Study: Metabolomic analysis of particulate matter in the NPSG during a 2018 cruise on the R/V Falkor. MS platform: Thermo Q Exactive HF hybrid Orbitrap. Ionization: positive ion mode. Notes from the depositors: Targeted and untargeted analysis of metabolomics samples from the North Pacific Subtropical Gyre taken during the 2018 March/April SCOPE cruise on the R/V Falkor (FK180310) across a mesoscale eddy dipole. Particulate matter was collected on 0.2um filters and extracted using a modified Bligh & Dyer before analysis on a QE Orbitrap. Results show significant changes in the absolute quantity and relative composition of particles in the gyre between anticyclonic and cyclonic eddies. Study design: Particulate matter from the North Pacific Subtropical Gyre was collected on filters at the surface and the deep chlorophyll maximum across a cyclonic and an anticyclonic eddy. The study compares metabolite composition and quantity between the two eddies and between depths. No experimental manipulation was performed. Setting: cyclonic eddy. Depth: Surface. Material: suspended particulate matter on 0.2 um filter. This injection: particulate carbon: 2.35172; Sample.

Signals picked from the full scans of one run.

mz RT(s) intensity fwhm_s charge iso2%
248.149 635 1.7e5 431 - -
158.154 635 8.3e4 272 - -
269.139 635 7.1e4 138 - -
177.091 635 5.2e4 138 - -
228.019 635 4.9e4 10 - -
327.180 635 3.6e4 9 - -
279.002 636 6.1e4 164 - -
304.212 636 3.7e4 9 - -
255.159 637 9.5e4 285 - -
332.207 637 7.5e4 215 - -
90.526 637 6.0e4 24 - -
501.914 637 5.9e4 178 - -
231.123 637 5.4e4 40 - -
353.981 637 4.7e4 8 - -
96.089 637 3.9e4 6 - -
141.000 638 3.8e4 8 - -
171.102 639 2.4e5 513 - -
190.071 639 5.6e4 12 - -
329.964 639 5.4e4 14 - -
203.092 639 5.0e4 41 - -
354.978 639 4.9e4 12 - -
149.133 639 4.4e4 10 - -
173.117 639 3.9e4 27 - -
116.989 640 4.2e4 5 - -
175.072 641 5.4e4 14 - -
390.212 641 5.3e4 20 - -
332.170 641 4.7e4 11 - -
132.966 641 4.7e4 22 - -
154.123 641 4.5e4 8 - -
376.197 641 4.5e4 17 - -
313.144 641 3.7e4 9 - -
176.103 642 2.8e5 13 - -
348.071 642 1.9e5 28 - -
258.134 642 7.2e4 102 - -
416.052 642 6.9e4 23 - -
113.071 642 5.8e4 54 - -
304.212 642 4.4e4 7 - -
207.138 642 4.1e4 13 - -
310.186 642 4.1e4 21 - -
197.117 642 1.4e5 485 - -
151.112 642 1.1e5 445 - -
288.181 642 1.0e5 123 - -
284.988 642 8.4e4 207 - -
274.274 642 6.2e4 78 - -
498.951 642 5.9e4 93 - -
316.176 642 5.7e4 113 - -
223.097 642 5.4e4 35 - -
216.086 642 4.5e4 45 - -
275.149 642 4.4e4 6 - -
335.189 642 4.0e4 9 - -
87.056 642 4.0e4 18 - -
272.186 642 3.8e4 10 - -
244.118 642 3.8e4 10 - -
159.077 643 2.2e5 13 - -
396.037 643 4.6e4 43 - -
123.394 643 4.4e4 21 - -
226.144 643 4.2e4 8 - -
334.223 644 5.4e4 23 - -
196.097 644 5.1e4 65 - -
139.087 644 4.8e4 15 - -
100.087 644 4.6e4 68 - -
413.987 645 7.0e4 162 - -
126.035 645 6.5e4 206 - -
259.008 645 5.1e4 61 - -
102.055 646 2.2e5 13 - -
316.000 646 5.1e4 15 - -
287.149 646 4.4e4 8 - -
368.228 646 4.2e4 17 - -
253.085 646 4.0e4 5 - -
85.029 647 4.8e4 11 - -
137.056 647 4.8e4 18 - -
350.017 647 3.7e4 7 - -
292.063 648 9.4e4 14 - -
91.543 648 5.2e4 7 - -
374.217 648 5.2e4 76 - -
213.054 648 4.7e4 8 - -
259.031 649 2.8e5 13 - -
252.083 649 2.3e5 14 - -
229.067 649 6.9e4 12 - -
439.995 649 5.3e4 43 - -
251.128 649 4.6e4 29 - -
233.039 649 4.5e4 5 - -
310.311 649 4.0e4 24 - -
96.958 649 3.7e4 5 - -
137.060 650 5.8e4 48 - -
315.180 650 4.7e4 39 - -
261.133 650 4.5e4 8 - -
225.208 651 5.9e4 106 - -
360.202 651 4.7e4 15 - -
418.244 651 4.4e4 10 - -
366.212 651 4.2e4 15 - -
209.154 651 3.8e4 15 - -
228.131 651 3.6e4 10 - -
336.096 652 1.0e5 14 - -
122.689 652 5.1e4 46 - -
127.112 652 4.4e4 16 - -
338.218 652 4.2e4 31 - -
227.092 652 4.1e4 5 - -
360.238 652 3.9e4 5 - -
74.531 652 3.8e4 7 - -
